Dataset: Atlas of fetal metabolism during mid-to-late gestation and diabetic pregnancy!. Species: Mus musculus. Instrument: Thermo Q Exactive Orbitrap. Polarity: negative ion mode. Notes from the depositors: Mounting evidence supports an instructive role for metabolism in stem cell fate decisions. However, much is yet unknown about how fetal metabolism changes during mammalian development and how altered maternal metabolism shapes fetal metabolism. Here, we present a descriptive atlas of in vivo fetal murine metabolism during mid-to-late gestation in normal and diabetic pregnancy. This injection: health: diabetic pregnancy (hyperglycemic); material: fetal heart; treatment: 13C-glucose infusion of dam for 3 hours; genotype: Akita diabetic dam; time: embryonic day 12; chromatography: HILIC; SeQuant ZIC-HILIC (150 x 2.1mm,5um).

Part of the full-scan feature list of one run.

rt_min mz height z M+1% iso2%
7.45 896.074 6.0e4 - - -
7.45 93.971 5.3e4 - - -
7.45 381.202 3.9e4 - - -
7.50 163.998 2.2e5 - - -
7.50 313.134 1.4e5 - - -
7.50 125.986 1.1e5 - - -
7.50 343.081 1.0e5 - - -
7.50 433.131 9.9e4 - - -
7.50 811.586 9.8e4 2 58 -
7.50 170.045 8.9e4 - - -
7.50 167.996 7.6e4 - - -
7.50 404.112 7.1e4 - - -
7.50 128.006 6.9e4 - - -
7.50 492.119 5.3e4 - - -
7.50 241.217 3.8e4 - - -
7.50 440.036 3.8e4 - - -
7.50 498.138 3.8e4 - - -
7.50 304.034 3.7e4 - - -
7.50 232.081 3.4e4 - - -
7.55 999.107 1.8e5 - - -
7.55 331.144 1.7e5 - - -
7.55 294.095 1.5e5 - - -
7.55 250.020 1.3e5 - - -
7.55 145.079 1.2e5 - - -
7.55 146.023 1.0e5 - - -
7.55 771.060 7.9e4 - - -
7.55 936.599 7.6e4 - - -
7.55 434.135 7.5e4 - - -
7.55 874.594 5.5e4 - - -
7.55 270.028 4.6e4 - - -
7.55 308.073 4.6e4 - - -
7.55 187.071 3.9e4 - - -
7.55 317.129 3.8e4 - - -
7.55 197.057 3.6e4 - - -
7.55 171.076 3.5e4 - - -
7.55 93.016 2.8e4 - - -
7.61 276.085 2.6e5 - - -
7.61 123.968 2.3e5 - - -
7.61 374.036 2.0e5 - - -
7.61 146.058 1.1e5 - - -
7.61 646.046 1.1e5 - - -
7.61 311.109 9.7e4 - - -
7.61 110.007 8.0e4 - - -
7.61 273.075 7.8e4 - - -
7.61 195.081 7.0e4 - - -
7.61 262.056 5.5e4 - - -
7.61 216.029 3.0e4 - - -
7.61 94.969 2.3e4 - - -
7.66 148.070 1.9e5 - - -
7.66 395.079 1.4e5 - - -
7.66 73.568 1.3e5 - - -
7.66 173.044 1.3e5 - - -
7.66 145.055 8.4e4 - - -
7.66 401.099 7.6e4 - - -
7.66 893.111 6.5e4 - - -
7.66 188.103 5.2e4 - - -
7.66 164.995 4.9e4 - - -
7.66 721.098 4.9e4 - - -
7.66 411.982 4.0e4 - - -
7.66 125.034 3.8e4 - - -
7.66 145.107 3.1e4 - - -
7.66 173.034 3.0e4 - - -
7.66 148.004 2.7e4 - - -
7.71 320.065 2.1e5 - - -
7.71 361.091 1.8e5 1 22 21
7.71 521.032 1.8e5 - - -
7.71 113.034 1.6e5 - - -
7.71 912.129 1.5e5 1 52 -
7.71 191.055 1.1e5 - - -
7.71 391.101 1.0e5 - - -
7.71 771.120 6.9e4 - - -
7.71 121.039 6.1e4 - - -
7.71 167.042 6.0e4 - - -
7.71 150.022 5.3e4 - - -
7.71 253.056 5.0e4 - - -
7.71 446.144 4.7e4 - - -
7.71 358.080 4.1e4 - - -
7.71 73.567 3.9e4 - - -
7.71 241.011 3.3e4 - - -
7.77 236.077 2.4e5 1 23 14
7.77 466.122 2.3e5 - - -
7.77 266.087 2.1e5 1 27 18
7.77 569.185 1.3e5 - - -
7.77 418.112 1.1e5 - - -
7.77 242.097 1.0e5 - - -
7.77 321.129 8.9e4 - - -
7.77 292.058 8.7e4 - - -
7.77 667.120 8.0e4 - - -
7.77 116.034 8.0e4 - - -
7.77 376.100 6.1e4 - - -
7.77 396.017 5.6e4 - - -
7.77 255.008 5.3e4 - - -
7.77 397.122 4.7e4 - - -
7.77 424.133 4.3e4 - - -
7.77 257.102 4.1e4 - - -
7.77 316.033 3.3e4 - - -
7.77 377.103 3.3e4 - - -
7.77 93.033 3.1e4 - - -
7.77 269.098 2.8e4 - - -
7.81 299.024 2.3e5 - - -
